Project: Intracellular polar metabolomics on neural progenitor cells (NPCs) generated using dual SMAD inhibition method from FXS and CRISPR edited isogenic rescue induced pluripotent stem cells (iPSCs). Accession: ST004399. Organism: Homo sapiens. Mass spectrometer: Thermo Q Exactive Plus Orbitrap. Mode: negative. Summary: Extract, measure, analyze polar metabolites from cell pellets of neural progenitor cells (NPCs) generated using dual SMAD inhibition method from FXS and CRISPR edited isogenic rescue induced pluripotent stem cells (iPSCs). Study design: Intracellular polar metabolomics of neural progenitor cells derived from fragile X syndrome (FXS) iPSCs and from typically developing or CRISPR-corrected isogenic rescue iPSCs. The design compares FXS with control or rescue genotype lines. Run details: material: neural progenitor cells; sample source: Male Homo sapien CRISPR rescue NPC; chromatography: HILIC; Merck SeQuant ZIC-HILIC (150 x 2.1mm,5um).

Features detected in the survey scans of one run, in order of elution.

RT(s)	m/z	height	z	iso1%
342	579.208	2.7e5	-	-
342	427.103	1.2e5	-	-
344	80.964	6.7e5	-	-
344	130.040	5.7e5	-	-
344	133.051	5.7e5	-	-
344	87.007	5.2e5	-	-
344	180.033	2.3e5	-	-
344	203.057	1.6e5	-	-
344	185.111	1.4e5	-	-
344	229.084	1.3e5	-	-
344	135.019	1.2e5	-	-
344	146.054	1.2e5	-	-
344	227.104	1.0e5	-	-
344	155.045	1.0e5	-	-
344	232.084	8.1e4	-	-
344	190.061	7.6e4	-	-
344	282.111	7.0e4	-	-
345	146.045	4.2e5	-	-
345	78.965	3.5e5	-	-
345	236.978	1.9e5	-	-
345	237.068	1.8e5	-	-
345	97.181	8.2e4	-	-
345	580.211	8.8e4	-	-
346	208.028	1.2e5	-	-
346	95.012	1.1e5	-	-
346	237.061	1.1e5	-	-
346	425.172	1.0e5	-	-
346	150.040	8.9e4	-	-
346	147.055	7.4e4	-	-
346	302.052	6.8e4	-	-
346	241.217	6.8e4	-	-
347	429.118	5.7e5	1	16
347	411.108	1.0e5	-	-
348	120.065	4.7e5	-	-
348	315.069	1.2e5	-	-
348	78.973	8.4e4	-	-
348	181.071	8.3e4	-	-
348	150.055	8.1e4	-	-
349	164.071	7.6e4	-	-
350	419.043	1.0e5	-	-
351	126.018	5.2e5	-	-
351	187.072	4.3e5	-	-
351	203.082	4.3e5	-	-
351	302.001	2.9e5	-	-
351	135.066	1.7e5	-	-
351	174.022	1.4e5	-	-
351	138.030	1.3e5	-	-
351	140.045	9.2e4	-	-
351	97.003	8.5e4	-	-
351	177.041	8.3e4	-	-
352	80.964	7.1e5	-	-
352	133.051	5.1e5	-	-
352	76.003	1.3e5	-	-
352	95.012	9.9e4	-	-
352	181.050	7.6e4	-	-
352	139.003	7.0e4	-	-
354	144.029	7.2e5	-	-
354	567.012	3.0e5	1	31
354	94.982	2.3e5	-	-
354	176.001	1.5e5	-	-
355	406.127	1.4e5	-	-
355	146.039	1.0e5	-	-
355	154.086	7.9e4	-	-
356	133.051	6.2e5	-	-
356	110.974	2.5e5	-	-
356	89.013	1.9e5	-	-
356	156.056	1.9e5	-	-
356	200.057	1.6e5	-	-
356	169.051	1.5e5	-	-
356	211.073	1.4e5	-	-
356	176.046	1.4e5	-	-
356	338.073	1.3e5	1	10
356	199.072	1.3e5	-	-
356	158.035	1.2e5	-	-
356	217.072	9.6e4	-	-
356	322.008	9.2e4	-	-
356	136.039	8.8e4	-	-
356	185.046	8.8e4	-	-
356	114.935	8.3e4	-	-
356	149.035	8.3e4	-	-
356	149.071	7.8e4	-	-
356	179.034	7.3e4	-	-
356	136.014	7.1e4	-	-
356	119.043	7.0e4	-	-
358	91.029	7.7e5	-	-
358	116.927	4.0e5	-	-
358	147.067	3.9e5	-	-
358	104.034	3.4e5	-	-
358	212.094	1.6e5	-	-
358	70.028	1.6e5	-	-
358	174.066	1.4e5	-	-
358	191.093	1.2e5	-	-
358	178.061	1.1e5	-	-
358	182.046	1.0e5	-	-
358	155.035	9.5e4	-	-
358	170.046	9.3e4	-	-
358	195.905	9.1e4	-	-
358	153.055	9.1e4	-	-
358	162.030	9.0e4	-	-
358	189.040	8.3e4	-	-
